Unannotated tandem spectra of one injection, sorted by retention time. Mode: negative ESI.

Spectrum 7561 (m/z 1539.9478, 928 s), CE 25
[76.121, 19],[110.942, 22],[167.347, 23],[231.036, 27],[279.233, 51],[504.608, 22],[543.479, 24],[637.333, 21],[855.443, 25],[1472.950, 100]

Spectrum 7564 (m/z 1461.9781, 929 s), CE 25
[78.958, 27],[152.994, 42],[231.266, 21],[269.711, 21],[279.234, 100],[415.229, 38],[567.957, 19],[642.890, 20],[693.438, 19],[695.466, 27],[705.793, 18],[732.446, 18],[1189.140, 20],[1461.964, 39]

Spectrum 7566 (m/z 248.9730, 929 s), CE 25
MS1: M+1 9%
[248.911, 1],[248.973, 100],[249.021, 1],[249.035, 1]

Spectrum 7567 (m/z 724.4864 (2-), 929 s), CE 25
[152.995, 11],[279.233, 100],[280.236, 15],[281.248, 38],[415.226, 22],[724.488, 5]

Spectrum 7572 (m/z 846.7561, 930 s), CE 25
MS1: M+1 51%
[101.141, 7],[144.901, 6],[279.232, 100],[281.249, 10],[301.212, 17],[786.661, 23],[819.091, 8]

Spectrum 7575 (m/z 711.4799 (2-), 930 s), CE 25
[152.995, 17],[253.217, 32],[254.221, 7],[255.233, 8],[279.233, 100],[280.236, 34],[281.249, 44],[282.253, 13],[389.211, 7],[415.226, 19],[416.230, 6],[580.868, 5],[1335.601, 4]

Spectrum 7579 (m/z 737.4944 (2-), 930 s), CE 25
[152.995, 10],[279.233, 100],[280.236, 11],[305.246, 4],[307.264, 40],[415.226, 23],[737.493, 6]

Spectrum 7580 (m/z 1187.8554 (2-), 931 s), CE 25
[152.995, 12],[279.233, 100],[280.236, 19],[281.248, 36],[282.252, 6],[415.226, 24],[416.229, 6],[417.241, 4],[724.488, 14],[724.988, 17],[725.490, 4]

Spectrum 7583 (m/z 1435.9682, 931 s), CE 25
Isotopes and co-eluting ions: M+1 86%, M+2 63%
[78.958, 27],[110.944, 12],[152.995, 40],[165.989, 11],[267.232, 33],[279.233, 100],[415.223, 56],[466.951, 11],[673.703, 11],[683.469, 23],[695.459, 27],[1435.953, 48]

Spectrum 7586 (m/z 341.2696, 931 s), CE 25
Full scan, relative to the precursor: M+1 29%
[75.008, 100],[112.012, 21],[239.041, 26],[244.018, 20],[281.088, 45],[283.264, 35],[297.243, 80],[341.271, 40]

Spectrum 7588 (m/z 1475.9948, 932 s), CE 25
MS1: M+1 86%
[78.958, 19],[152.995, 34],[279.233, 100],[307.264, 18],[415.226, 40],[433.236, 15],[695.466, 21],[723.498, 21],[1475.995, 26]

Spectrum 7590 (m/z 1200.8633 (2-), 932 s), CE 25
[152.995, 10],[279.233, 100],[280.236, 19],[281.248, 6],[305.249, 5],[307.264, 35],[308.268, 6],[415.226, 26],[416.229, 5],[737.495, 14],[737.996, 18],[738.497, 6]

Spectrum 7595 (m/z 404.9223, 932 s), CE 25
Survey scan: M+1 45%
[98.900, 15],[202.928, 29],[210.757, 15],[237.892, 16],[301.227, 100],[331.268, 18]

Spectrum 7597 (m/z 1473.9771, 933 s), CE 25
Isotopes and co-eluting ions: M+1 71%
[78.958, 17],[152.995, 34],[279.233, 100],[280.236, 7],[281.249, 9],[305.248, 14],[415.226, 34],[433.236, 12],[695.467, 16],[697.482, 6],[719.466, 7],[721.481, 16],[857.459, 5],[1473.976, 48]

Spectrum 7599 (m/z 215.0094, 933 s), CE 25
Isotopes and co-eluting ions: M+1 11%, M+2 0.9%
[214.960, 1],[215.009, 100],[215.048, 1],[215.058, 1],[215.128, 1]

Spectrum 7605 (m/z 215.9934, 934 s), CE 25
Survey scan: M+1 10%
[144.008, 2],[215.993, 100]

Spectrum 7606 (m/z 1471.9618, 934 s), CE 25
[78.958, 7],[152.995, 20],[279.233, 100],[281.248, 17],[301.226, 9],[415.226, 27],[853.441, 27],[855.458, 28],[1471.962, 94]

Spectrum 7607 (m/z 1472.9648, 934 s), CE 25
[78.958, 8],[152.995, 23],[279.233, 78],[280.237, 23],[281.249, 16],[282.252, 4],[301.227, 10],[415.227, 23],[416.230, 10],[853.442, 11],[854.442, 11],[855.452, 11],[856.462, 14],[1472.966, 100]

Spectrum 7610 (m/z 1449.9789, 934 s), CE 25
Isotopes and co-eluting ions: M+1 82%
[78.958, 19],[152.995, 35],[279.233, 100],[280.236, 5],[281.248, 20],[415.226, 40],[417.241, 5],[433.236, 15],[695.466, 25],[697.481, 24],[1449.980, 29]

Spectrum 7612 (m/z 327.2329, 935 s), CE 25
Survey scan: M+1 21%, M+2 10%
[173.794, 13],[228.045, 27],[229.196, 17],[283.243, 83],[301.225, 18],[327.230, 100]

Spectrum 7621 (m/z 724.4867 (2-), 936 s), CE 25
[152.995, 10],[279.233, 100],[280.236, 15],[281.248, 36],[415.226, 22],[724.487, 5]

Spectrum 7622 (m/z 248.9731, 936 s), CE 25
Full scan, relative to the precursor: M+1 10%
[248.973, 100],[249.021, 1],[249.035, 1]

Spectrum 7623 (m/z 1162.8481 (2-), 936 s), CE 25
[152.995, 11],[279.233, 100],[280.236, 22],[281.249, 35],[282.253, 9],[301.215, 4],[415.225, 25],[416.233, 6],[724.490, 12],[724.992, 16]

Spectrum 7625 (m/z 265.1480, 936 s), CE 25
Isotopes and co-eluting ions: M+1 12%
[96.959, 7],[265.148, 100]

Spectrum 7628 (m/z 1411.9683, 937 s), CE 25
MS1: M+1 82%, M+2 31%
[78.958, 57],[144.917, 21],[152.995, 94],[241.217, 57],[279.232, 100],[281.248, 31],[301.211, 68],[301.247, 23],[377.211, 43],[415.225, 47],[515.311, 23],[697.484, 34],[1194.949, 27],[1411.957, 81]

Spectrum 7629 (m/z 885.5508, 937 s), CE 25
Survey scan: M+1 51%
[116.981, 15],[180.934, 14],[190.844, 13],[241.013, 21],[283.264, 19],[300.916, 15],[567.552, 15],[885.556, 100]

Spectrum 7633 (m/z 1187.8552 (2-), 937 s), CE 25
[152.995, 14],[279.233, 100],[280.236, 17],[281.248, 38],[282.252, 6],[415.226, 27],[416.230, 6],[417.240, 4],[724.487, 11],[724.988, 15]

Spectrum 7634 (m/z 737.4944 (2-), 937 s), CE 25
[152.995, 13],[279.233, 100],[280.236, 10],[281.248, 11],[305.249, 11],[307.264, 31],[415.226, 21]

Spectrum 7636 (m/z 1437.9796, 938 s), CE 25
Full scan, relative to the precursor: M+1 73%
[78.958, 33],[152.995, 52],[267.233, 38],[279.233, 100],[281.249, 28],[301.226, 31],[403.228, 16],[415.226, 42],[433.236, 16],[683.466, 21],[685.482, 17],[695.470, 12],[697.476, 17],[1437.972, 60]

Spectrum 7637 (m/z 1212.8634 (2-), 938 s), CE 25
[152.995, 13],[279.233, 100],[280.236, 16],[281.248, 29],[282.251, 5],[307.264, 10],[415.226, 24],[416.230, 6],[724.486, 11],[724.987, 14],[737.996, 6]

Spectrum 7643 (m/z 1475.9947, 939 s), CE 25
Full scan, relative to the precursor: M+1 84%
[78.958, 20],[152.995, 35],[279.233, 100],[281.248, 6],[305.248, 6],[307.264, 16],[415.225, 39],[433.236, 14],[695.466, 20],[697.481, 5],[721.481, 5],[723.498, 19],[1475.995, 27]

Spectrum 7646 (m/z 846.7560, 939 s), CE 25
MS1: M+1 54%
[131.947, 6],[212.764, 6],[231.740, 8],[281.248, 100],[786.659, 24]

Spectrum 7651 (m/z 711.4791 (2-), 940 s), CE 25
[78.677, 6],[94.298, 6],[144.912, 6],[152.995, 14],[229.654, 9],[253.218, 35],[279.233, 100],[280.236, 21],[281.248, 37],[301.232, 6],[415.223, 23],[479.457, 7],[668.111, 6],[1304.053, 6]

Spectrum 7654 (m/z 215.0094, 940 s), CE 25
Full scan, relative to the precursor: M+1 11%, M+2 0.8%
[214.960, 1],[215.009, 100],[215.048, 1],[215.058, 1],[215.128, 1]

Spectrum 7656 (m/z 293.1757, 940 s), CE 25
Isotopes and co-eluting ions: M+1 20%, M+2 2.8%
[193.160, 16],[220.147, 17],[221.154, 73],[236.105, 100],[249.185, 10],[293.177, 55]

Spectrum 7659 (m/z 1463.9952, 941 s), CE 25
[78.958, 22],[152.995, 32],[267.233, 5],[279.233, 100],[293.250, 4],[295.264, 16],[301.223, 6],[415.226, 47],[433.236, 17],[695.462, 20],[711.496, 17],[1464.000, 34]

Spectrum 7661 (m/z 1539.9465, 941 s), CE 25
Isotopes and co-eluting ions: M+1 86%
[152.995, 14],[177.455, 14],[279.232, 75],[301.238, 28],[415.229, 22],[482.096, 14],[699.294, 15],[739.699, 17],[768.693, 16],[798.157, 15],[853.447, 26],[855.452, 21],[1071.376, 15],[1471.954, 100]

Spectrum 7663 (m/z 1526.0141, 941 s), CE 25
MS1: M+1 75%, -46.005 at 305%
[77.940, 21],[78.681, 21],[78.958, 36],[152.995, 33],[231.275, 30],[236.690, 22],[242.260, 20],[279.232, 100],[301.208, 23],[326.840, 20],[415.224, 39],[625.385, 20],[741.312, 24],[802.601, 23]

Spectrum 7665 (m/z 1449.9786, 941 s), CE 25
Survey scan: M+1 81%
[78.958, 19],[152.995, 35],[279.233, 100],[280.236, 6],[281.248, 19],[415.226, 39],[417.240, 5],[433.236, 14],[695.466, 23],[697.481, 22],[1449.979, 28]

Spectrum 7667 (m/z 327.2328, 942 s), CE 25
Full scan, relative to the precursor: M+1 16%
[182.176, 13],[229.196, 17],[283.243, 72],[301.200, 17],[301.235, 37],[327.229, 100]

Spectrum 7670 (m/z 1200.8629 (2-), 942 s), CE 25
[141.821, 5],[152.995, 12],[279.233, 100],[280.238, 24],[281.249, 29],[301.223, 13],[305.252, 8],[307.264, 18],[381.676, 6],[415.225, 29],[621.246, 5],[724.988, 15],[737.996, 7],[1167.691, 6]

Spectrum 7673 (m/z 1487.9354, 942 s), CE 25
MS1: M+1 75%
[148.867, 18],[152.995, 24],[279.233, 98],[280.233, 22],[281.247, 24],[301.217, 100],[415.224, 27],[546.481, 18],[794.607, 19],[812.975, 20],[1047.505, 21],[1276.969, 20],[1487.936, 64]

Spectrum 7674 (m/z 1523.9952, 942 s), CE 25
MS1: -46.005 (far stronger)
[116.628, 33],[141.127, 32],[150.111, 33],[178.586, 39],[197.252, 35],[216.282, 36],[279.233, 100],[301.216, 55],[415.226, 52],[751.978, 35],[763.794, 46]

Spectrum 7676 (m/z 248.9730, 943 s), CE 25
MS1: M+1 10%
[112.985, 1],[248.973, 100]

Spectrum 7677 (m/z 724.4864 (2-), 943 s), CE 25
[152.995, 11],[279.233, 100],[280.236, 17],[281.248, 32],[415.225, 19],[724.485, 5]

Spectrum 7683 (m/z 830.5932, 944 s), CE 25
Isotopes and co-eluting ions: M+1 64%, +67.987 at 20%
[188.204, 8],[279.233, 100],[283.264, 27],[301.223, 31],[377.223, 8],[508.336, 10],[770.562, 58],[797.652, 11]

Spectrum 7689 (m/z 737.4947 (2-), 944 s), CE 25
[152.995, 12],[279.233, 100],[280.236, 12],[281.248, 12],[301.219, 4],[305.249, 11],[307.264, 31],[415.226, 23],[737.493, 6]

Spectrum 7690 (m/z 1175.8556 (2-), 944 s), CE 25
[152.995, 10],[279.233, 100],[280.236, 20],[281.248, 39],[282.252, 6],[415.226, 22],[416.229, 5],[417.240, 5],[724.486, 13],[724.987, 13],[725.491, 6]

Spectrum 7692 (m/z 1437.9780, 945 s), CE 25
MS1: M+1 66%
[78.958, 28],[152.995, 49],[267.232, 31],[279.233, 100],[281.250, 29],[301.232, 22],[415.225, 35],[433.238, 15],[674.106, 13],[683.468, 24],[697.473, 21],[989.219, 12],[1134.203, 11],[1437.976, 60]

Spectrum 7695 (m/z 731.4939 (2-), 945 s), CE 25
[110.942, 15],[120.764, 15],[133.954, 11],[279.233, 100],[295.264, 19],[301.223, 71],[338.363, 13],[339.218, 13],[415.225, 28],[530.044, 14],[540.476, 12],[705.127, 13],[731.497, 16],[747.885, 14]

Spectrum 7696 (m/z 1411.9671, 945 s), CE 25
[78.958, 49],[132.149, 44],[152.995, 100],[279.232, 100],[281.251, 67],[776.302, 50],[1174.776, 45],[1411.952, 65]

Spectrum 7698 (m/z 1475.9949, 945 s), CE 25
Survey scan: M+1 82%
[78.958, 21],[152.995, 36],[279.233, 100],[281.248, 9],[305.249, 7],[307.264, 17],[415.226, 43],[433.236, 15],[695.466, 21],[697.481, 6],[721.480, 6],[723.498, 20],[1475.995, 32]

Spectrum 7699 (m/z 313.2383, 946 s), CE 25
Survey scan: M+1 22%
[75.007, 100],[215.961, 5],[229.948, 7],[255.233, 35],[269.214, 12],[301.227, 8],[313.238, 73]

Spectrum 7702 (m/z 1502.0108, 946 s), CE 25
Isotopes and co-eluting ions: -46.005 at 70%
[78.958, 26],[152.995, 36],[279.233, 100],[280.237, 12],[281.248, 13],[301.208, 13],[301.244, 12],[305.248, 22],[307.265, 20],[415.225, 43],[433.235, 18],[721.482, 17],[723.500, 16],[1502.014, 35]

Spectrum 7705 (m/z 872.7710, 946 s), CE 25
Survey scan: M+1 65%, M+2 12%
[86.044, 29],[144.907, 33],[254.263, 27],[264.936, 25],[279.232, 89],[301.229, 100],[336.360, 24],[382.053, 27]

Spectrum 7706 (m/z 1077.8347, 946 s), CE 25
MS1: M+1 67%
[110.954, 16],[279.233, 58],[281.250, 45],[297.920, 17],[301.211, 60],[375.329, 25],[777.190, 20],[795.576, 35],[797.593, 35],[821.587, 31],[1077.842, 100]

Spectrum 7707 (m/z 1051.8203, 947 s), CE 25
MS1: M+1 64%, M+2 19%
[166.833, 6],[177.988, 5],[196.001, 5],[231.287, 7],[255.233, 47],[279.232, 31],[375.326, 37],[471.349, 9],[533.347, 12],[556.921, 6],[795.579, 88],[796.291, 6],[927.691, 6],[1051.819, 100]

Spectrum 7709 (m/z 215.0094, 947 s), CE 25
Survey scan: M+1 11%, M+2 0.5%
[214.960, 1],[215.009, 100],[215.048, 1],[215.059, 1],[215.128, 1]

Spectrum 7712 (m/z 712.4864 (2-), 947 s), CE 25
[152.995, 14],[253.217, 18],[255.233, 25],[279.233, 100],[280.236, 15],[281.248, 81],[282.252, 6],[301.218, 7],[391.223, 11],[415.224, 21],[417.242, 8],[712.493, 11]

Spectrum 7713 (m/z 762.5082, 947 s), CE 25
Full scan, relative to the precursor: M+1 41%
[166.162, 7],[174.037, 7],[195.242, 7],[205.194, 7],[255.233, 86],[279.232, 7],[283.244, 47],[301.231, 37],[303.232, 7],[327.233, 100],[434.271, 8],[452.278, 20],[495.031, 7],[762.513, 57]

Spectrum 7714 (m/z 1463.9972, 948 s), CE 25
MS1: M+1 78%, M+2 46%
[78.958, 20],[110.946, 7],[152.995, 34],[223.146, 5],[279.233, 100],[295.265, 22],[415.225, 35],[433.236, 17],[438.819, 5],[646.827, 6],[695.465, 21],[711.496, 17],[1273.232, 7],[1463.986, 38]

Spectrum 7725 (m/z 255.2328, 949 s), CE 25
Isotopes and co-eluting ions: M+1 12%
[219.844, 3],[255.233, 100]

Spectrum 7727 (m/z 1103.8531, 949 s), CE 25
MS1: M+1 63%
[108.888, 5],[131.034, 6],[144.908, 5],[279.232, 100],[281.248, 10],[301.216, 20],[400.977, 6],[403.357, 32],[518.437, 5],[561.377, 15],[561.609, 6],[823.610, 71],[1029.692, 5],[1103.849, 71]

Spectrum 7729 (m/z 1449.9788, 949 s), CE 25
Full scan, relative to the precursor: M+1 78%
[78.958, 19],[152.995, 34],[279.233, 100],[280.236, 10],[281.248, 19],[415.226, 40],[417.240, 5],[433.236, 14],[695.466, 24],[696.469, 5],[697.481, 24],[1449.978, 29]

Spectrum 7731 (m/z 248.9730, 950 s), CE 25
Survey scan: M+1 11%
[248.913, 1],[248.973, 100],[249.036, 1],[249.150, 1]

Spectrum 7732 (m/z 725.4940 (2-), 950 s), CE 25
[152.995, 16],[279.233, 95],[280.236, 19],[281.248, 100],[282.252, 13],[415.226, 27],[416.228, 5],[417.241, 11],[725.493, 8]

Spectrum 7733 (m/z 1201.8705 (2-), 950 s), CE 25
[152.995, 14],[279.233, 100],[280.236, 21],[281.248, 99],[282.252, 18],[307.265, 11],[415.226, 32],[416.229, 9],[417.241, 11],[593.368, 6],[725.496, 18],[725.996, 19],[726.494, 6],[1169.735, 5]

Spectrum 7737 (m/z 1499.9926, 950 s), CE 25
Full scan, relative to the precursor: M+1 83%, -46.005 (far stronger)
[78.958, 18],[88.034, 7],[152.995, 37],[279.233, 100],[280.237, 10],[281.248, 31],[301.218, 36],[307.264, 23],[415.225, 40],[698.504, 7],[855.449, 15],[881.473, 22],[1499.997, 88]

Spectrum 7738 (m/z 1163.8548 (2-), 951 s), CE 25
[152.995, 16],[255.233, 17],[279.233, 100],[279.266, 6],[280.236, 21],[281.248, 71],[282.252, 11],[301.203, 6],[307.265, 12],[415.225, 25],[417.241, 10],[712.489, 12],[712.990, 8],[725.999, 9]

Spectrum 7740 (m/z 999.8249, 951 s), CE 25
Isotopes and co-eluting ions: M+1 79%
[180.194, 13],[281.248, 100],[340.241, 12],[831.803, 16],[999.833, 32]

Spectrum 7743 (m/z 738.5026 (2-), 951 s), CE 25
[152.995, 14],[279.233, 100],[280.236, 16],[281.248, 47],[282.250, 5],[303.233, 9],[307.264, 46],[308.268, 7],[309.280, 12],[415.226, 29],[416.229, 5],[417.241, 5],[443.255, 5],[738.506, 13]

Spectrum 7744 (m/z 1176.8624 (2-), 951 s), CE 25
[152.995, 12],[279.233, 100],[280.236, 21],[281.249, 81],[282.251, 16],[301.209, 6],[307.265, 13],[415.226, 30],[416.229, 7],[417.240, 10],[725.494, 14],[725.991, 14],[737.494, 4]

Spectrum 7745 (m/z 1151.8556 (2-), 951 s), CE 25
[152.995, 15],[255.234, 12],[279.233, 100],[280.236, 22],[281.248, 94],[282.252, 19],[301.233, 6],[415.226, 28],[416.231, 6],[417.239, 13],[593.376, 7],[712.994, 10],[725.491, 16],[725.998, 20]

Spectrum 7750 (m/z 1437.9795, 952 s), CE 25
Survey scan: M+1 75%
[99.931, 28],[152.995, 49],[279.233, 100],[301.234, 30],[340.184, 27],[403.227, 31],[408.937, 31],[952.007, 32],[1437.981, 31]

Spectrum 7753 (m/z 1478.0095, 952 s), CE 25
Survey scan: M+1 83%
[78.958, 22],[152.995, 40],[279.233, 100],[280.236, 6],[281.248, 20],[307.264, 19],[415.226, 40],[417.241, 6],[433.236, 17],[695.466, 8],[697.481, 21],[723.498, 21],[725.520, 7],[1478.010, 34]

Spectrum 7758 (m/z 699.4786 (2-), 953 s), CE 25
[152.995, 14],[253.219, 12],[255.233, 48],[279.233, 100],[280.236, 8],[281.248, 32],[301.211, 17],[389.206, 7],[391.226, 22],[415.229, 14],[516.616, 7],[583.800, 7],[699.485, 8],[1331.460, 8]

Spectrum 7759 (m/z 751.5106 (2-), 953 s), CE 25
[152.995, 11],[279.233, 74],[280.236, 13],[281.248, 9],[288.488, 6],[301.233, 15],[305.250, 10],[307.264, 100],[308.269, 13],[415.225, 28],[443.256, 13],[606.897, 6],[751.509, 14],[1195.774, 6]

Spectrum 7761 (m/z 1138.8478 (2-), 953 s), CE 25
[152.996, 15],[253.216, 14],[255.233, 54],[279.233, 100],[280.235, 15],[281.249, 44],[282.249, 14],[301.232, 34],[391.225, 14],[415.226, 11],[543.686, 10],[699.475, 14],[699.979, 24],[1933.128, 11]

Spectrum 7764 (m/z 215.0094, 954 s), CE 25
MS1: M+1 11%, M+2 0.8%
[214.960, 1],[215.009, 100],[215.048, 1],[215.057, 1],[215.128, 1]

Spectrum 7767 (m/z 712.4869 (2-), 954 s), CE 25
[152.995, 17],[253.217, 16],[255.233, 32],[279.233, 100],[280.236, 13],[281.248, 75],[282.251, 8],[389.211, 4],[391.227, 11],[415.225, 23],[417.240, 9],[712.487, 9]

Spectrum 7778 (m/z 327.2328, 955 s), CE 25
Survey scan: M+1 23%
[86.064, 16],[169.811, 16],[197.235, 17],[229.195, 18],[283.243, 58],[301.213, 49],[301.248, 16],[327.230, 100]

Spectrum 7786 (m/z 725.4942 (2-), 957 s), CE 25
[152.995, 15],[279.233, 100],[280.236, 19],[281.248, 89],[282.252, 11],[415.225, 27],[416.229, 5],[417.240, 10],[725.495, 8]

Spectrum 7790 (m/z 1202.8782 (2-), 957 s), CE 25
[152.995, 15],[279.233, 100],[280.236, 20],[281.249, 45],[282.252, 7],[301.239, 10],[307.265, 36],[308.268, 7],[309.279, 9],[415.226, 27],[416.229, 6],[738.502, 18],[739.007, 16],[739.503, 6]

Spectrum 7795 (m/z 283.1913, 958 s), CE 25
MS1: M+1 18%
[81.927, 10],[90.095, 9],[151.947, 9],[239.199, 11],[255.066, 10],[265.180, 17],[283.193, 100]

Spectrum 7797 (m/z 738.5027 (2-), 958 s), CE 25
[152.995, 15],[279.233, 100],[280.236, 14],[281.248, 39],[282.251, 5],[303.233, 7],[305.249, 5],[307.264, 41],[308.267, 7],[309.280, 13],[415.226, 29],[416.229, 6],[417.240, 6],[738.504, 11]

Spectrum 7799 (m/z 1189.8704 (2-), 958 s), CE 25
[152.995, 14],[279.233, 100],[280.236, 22],[281.248, 78],[282.252, 15],[301.221, 4],[307.264, 10],[415.225, 27],[416.228, 7],[417.241, 10],[593.874, 5],[725.494, 19],[725.996, 19],[739.001, 6]

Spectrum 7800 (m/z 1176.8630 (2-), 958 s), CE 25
[152.995, 11],[255.233, 8],[279.233, 100],[280.236, 21],[281.248, 80],[282.252, 14],[415.226, 27],[416.229, 7],[417.240, 10],[712.486, 5],[712.988, 8],[725.496, 18],[725.998, 21],[726.499, 4]

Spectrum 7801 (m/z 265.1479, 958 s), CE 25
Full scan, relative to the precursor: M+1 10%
[96.959, 6],[265.148, 100]

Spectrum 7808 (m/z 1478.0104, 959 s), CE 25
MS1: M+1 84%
[78.958, 22],[152.995, 42],[279.233, 100],[280.236, 6],[281.248, 19],[307.264, 16],[415.226, 41],[417.241, 5],[433.237, 13],[695.467, 9],[697.482, 20],[723.498, 20],[725.512, 9],[1478.007, 37]

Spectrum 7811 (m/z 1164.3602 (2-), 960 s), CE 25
[152.995, 12],[253.218, 5],[255.232, 13],[279.233, 100],[280.236, 18],[281.248, 63],[282.251, 7],[301.223, 9],[415.225, 20],[417.240, 7],[712.484, 7],[724.487, 5],[725.494, 18],[725.992, 6]

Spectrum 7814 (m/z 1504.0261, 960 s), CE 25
[78.958, 30],[96.968, 15],[130.520, 14],[148.947, 15],[152.995, 50],[279.232, 100],[280.237, 24],[301.201, 44],[301.245, 38],[307.263, 41],[415.225, 35],[433.239, 22],[723.492, 25],[724.501, 26]

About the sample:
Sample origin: Mus musculus
Acquired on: Thermo Q Exactive Plus Orbitrap
Preparation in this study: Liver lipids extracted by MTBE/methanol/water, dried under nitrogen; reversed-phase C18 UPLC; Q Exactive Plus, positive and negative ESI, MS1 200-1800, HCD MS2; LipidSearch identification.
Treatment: 24 h fasting, no NAC
Method: negative mode, reversed phase C18
Genotype: wild type
Material: liver
Sample: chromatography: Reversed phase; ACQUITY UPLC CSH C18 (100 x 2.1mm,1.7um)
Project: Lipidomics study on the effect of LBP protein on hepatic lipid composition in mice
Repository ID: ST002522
